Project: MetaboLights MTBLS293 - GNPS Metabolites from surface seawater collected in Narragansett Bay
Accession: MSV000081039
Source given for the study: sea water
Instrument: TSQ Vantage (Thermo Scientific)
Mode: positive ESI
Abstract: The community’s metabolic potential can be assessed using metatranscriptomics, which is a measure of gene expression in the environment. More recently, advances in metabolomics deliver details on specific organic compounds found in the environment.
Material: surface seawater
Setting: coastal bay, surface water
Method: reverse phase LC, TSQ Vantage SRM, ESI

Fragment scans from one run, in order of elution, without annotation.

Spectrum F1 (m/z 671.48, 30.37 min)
319.179 37, 347.091 10, 353.277 9, 357.392 5, 365.098 7, 375.276 16, 385.952 6, 393.320 4, 426.256 3, 504.331 5, 509.053 100, 510.022 12, 515.477 4, 526.359 8, 531.256 4, 584.048 4, 587.301 5, 589.580 5, 603.543 5, 611.059 4, 612.551 5, 615.489 5, 624.972 14, 626.135 7, 635.588 4, 641.540 8, 653.078 5, 653.699 9

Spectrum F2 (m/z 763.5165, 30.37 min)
275.086 12, 356.149 9, 393.188 89, 461.997 12, 503.689 13, 509.392 12, 531.503 11, 550.584 11, 590.700 9, 596.977 29, 602.166 25, 604.312 9, 626.442 22, 643.669 11, 644.960 30, 657.032 13, 683.671 12, 694.948 18, 695.512 10, 702.487 14, 703.441 100, 707.414 18, 719.337 25, 720.245 17, 731.409 11, 733.615 24, 745.114 19, 746.166 11

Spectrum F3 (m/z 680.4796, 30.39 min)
356.410 40, 356.922 28, 358.347 28, 365.184 27, 368.866 23, 370.905 42, 444.980 24, 449.887 39, 460.315 28, 490.419 45, 493.451 42, 504.256 52, 507.338 32, 519.315 92, 541.646 38, 552.992 43, 600.508 33, 612.905 44, 613.925 46, 617.758 22, 620.634 47, 621.255 92, 622.553 33, 623.422 23, 625.487 25, 635.253 24, 663.160 77, 664.519 100

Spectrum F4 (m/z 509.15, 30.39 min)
197.069 3, 199.132 3, 268.309 4, 315.318 4, 333.117 3, 336.880 5, 340.072 5, 341.222 5, 347.056 100, 348.066 8, 381.374 7, 383.096 4, 384.039 4, 397.148 7, 422.233 11, 424.790 7, 426.342 12, 435.339 6, 440.818 9, 448.431 6, 449.281 8, 463.144 30, 465.393 12, 474.487 5, 475.911 4, 477.152 4, 490.328 5, 491.253 29

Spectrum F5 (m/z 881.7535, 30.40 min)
472.196 3, 482.229 6, 577.387 27, 578.601 7, 599.553 100, 602.977 6, 603.775 13, 625.429 87, 625.930 6, 636.270 12, 641.242 6, 645.327 5, 647.786 3, 666.627 4, 708.576 17, 715.422 5, 720.248 3, 733.586 12, 762.609 21, 822.408 30, 836.448 8

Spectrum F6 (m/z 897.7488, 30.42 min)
319.319 65, 320.162 17, 573.079 28, 613.580 81, 614.495 47, 639.449 56, 640.578 100, 641.658 12, 837.300 12

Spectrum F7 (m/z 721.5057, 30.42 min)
388.207 18, 391.198 12, 399.216 12, 404.951 7, 448.905 7, 473.098 11, 490.698 7, 553.213 12, 559.060 7, 584.354 19, 584.877 17, 595.349 9, 599.300 10, 601.547 26, 633.393 10, 651.564 15, 653.469 14, 658.182 9, 661.017 22, 661.558 100, 664.262 12, 674.822 7, 675.341 32, 677.498 12, 686.019 10, 693.621 16, 699.177 27, 703.309 13

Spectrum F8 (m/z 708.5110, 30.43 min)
384.709 4, 394.127 4, 572.524 8, 589.893 4, 607.245 26, 620.281 6, 626.349 11, 640.738 6, 644.454 4, 648.436 8, 649.033 6, 649.555 8, 650.637 9, 663.282 100, 672.402 4

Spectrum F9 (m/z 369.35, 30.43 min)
135.034 8, 147.083 7, 148.957 5, 161.020 13, 163.188 4, 175.061 9, 189.098 8, 203.087 10, 217.263 4, 233.059 18, 243.180 11, 245.239 4, 247.202 7, 257.219 10, 259.232 6, 273.196 9, 285.284 5, 286.320 5, 287.206 8, 313.269 3, 327.071 100, 328.074 17, 351.412 4

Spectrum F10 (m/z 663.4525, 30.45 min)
551.206 9, 552.286 26, 605.358 7, 607.215 26, 608.235 100, 647.367 5

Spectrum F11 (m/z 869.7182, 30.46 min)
293.248 12, 319.243 48, 523.887 4, 531.575 3, 571.676 11, 573.492 7, 587.260 5, 592.318 3, 597.793 10, 603.567 6, 613.530 100, 614.453 5, 666.124 3, 688.530 3, 699.741 4, 734.618 5, 750.769 12, 754.507 5, 764.460 5, 786.650 5, 802.308 6, 810.308 5, 812.474 14, 852.081 10, 852.642 6

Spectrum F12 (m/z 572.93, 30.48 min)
292.005 3, 316.876 29, 317.813 17, 318.914 100, 320.049 4, 345.127 8, 411.114 9, 452.697 3, 454.058 3, 456.317 3, 457.046 10, 500.162 3, 504.183 3, 514.415 5, 516.689 4, 554.165 3, 555.030 4, 555.538 7
